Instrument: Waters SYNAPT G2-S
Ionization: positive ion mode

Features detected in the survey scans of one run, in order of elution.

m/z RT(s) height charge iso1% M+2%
899.677 864 2.9e2 - - -
329.315 864 2.9e2 - - -
791.574 864 2.8e2 - - -
942.728 864 2.4e2 - - -
983.714 864 4.2e2 - - -
969.731 864 3.5e2 - - -
794.688 864 3.2e2 - - -
942.713 864 5.2e2 - - -
945.708 864 4.8e2 - - -
924.693 864 3.2e2 - - -
149.024 864 3.1e2 - - -
570.461 864 2.9e2 - - -
631.494 864 2.7e2 - - -
775.575 865 4.0e2 - - -
955.696 865 3.2e2 - - -
338.341 865 3.1e2 - - -
959.685 865 3.0e2 - - -
967.726 865 2.8e2 - - -
965.689 865 2.8e2 - - -
949.721 865 2.5e2 - - -
798.616 865 2.5e2 - - -
829.563 865 4.1e2 - - -
614.482 865 3.5e2 - - -
841.620 865 2.8e2 - - -
576.510 865 2.3e2 - - -
771.595 865 2.2e2 - - -
943.726 865 5.2e2 - - -
760.575 865 3.8e2 - - -
923.699 865 3.3e2 - - -
956.712 865 2.7e2 - - -
1009.722 865 2.3e2 - - -
790.580 865 2.3e2 - - -
912.738 865 5.7e2 - - -
929.704 865 5.1e2 - - -
788.607 865 4.6e2 - - -
941.680 865 4.2e2 - - -
341.091 865 3.1e2 - - -
901.688 865 3.0e2 - - -
279.232 865 2.9e2 - - -
993.758 865 2.5e2 - - -
385.239 865 2.4e2 - - -
843.601 866 4.7e2 - - -
761.925 866 4.1e2 - - -
885.725 866 3.7e2 - - -
938.755 866 3.0e2 - - -
875.564 866 2.7e2 - - -
627.534 866 2.3e2 - - -
493.391 866 4.9e2 - - -
789.580 866 3.8e2 - - -
967.702 866 3.1e2 - - -
946.713 866 3.0e2 - - -
313.367 866 2.9e2 - - -
505.354 866 2.8e2 - - -
827.606 866 2.7e2 - - -
1007.701 866 2.3e2 - - -
618.619 866 4.3e2 - - -
290.088 866 3.2e2 - - -
899.658 866 3.1e2 - - -
935.730 866 3.1e2 - - -
363.309 866 2.7e2 - - -
327.238 866 2.4e2 - - -
971.737 866 3.5e2 - - -
965.712 866 3.4e2 - - -
268.264 866 3.2e2 - - -
943.733 866 3.1e2 - - -
658.512 866 3.0e2 - - -
903.724 866 2.9e2 - - -
784.583 866 2.7e2 - - -
913.748 867 3.3e2 - - -
956.754 867 3.2e2 - - -
760.583 867 2.6e2 - - -
900.688 867 2.6e2 - - -
631.619 867 3.5e2 - - -
632.628 867 3.2e2 - - -
194.118 867 3.2e2 - - -
413.266 867 3.0e2 - - -
884.697 867 2.6e2 - - -
204.086 867 4.0e2 - - -
772.611 867 3.5e2 - - -
799.553 867 3.3e2 - - -
886.719 867 3.1e2 - - -
570.458 867 2.9e2 - - -
788.583 867 2.8e2 - - -
899.676 867 2.4e2 - - -
631.493 867 2.3e2 - - -
622.794 867 5.5e2 - - -
365.105 867 3.8e2 - - -
738.440 867 3.2e2 - - -
377.198 867 3.0e2 - - -
793.679 867 2.7e2 - - -
731.935 867 2.6e2 - - -
285.337 867 5.2e2 - - -
441.298 867 4.1e2 1 42 -
951.711 867 3.1e2 1 85 105
982.712 867 2.6e2 - - -
400.377 867 2.6e2 - - -
591.493 867 2.6e2 - - -
939.681 867 2.3e2 - - -
819.638 868 2.7e2 - - -
928.727 868 4.9e2 - - -
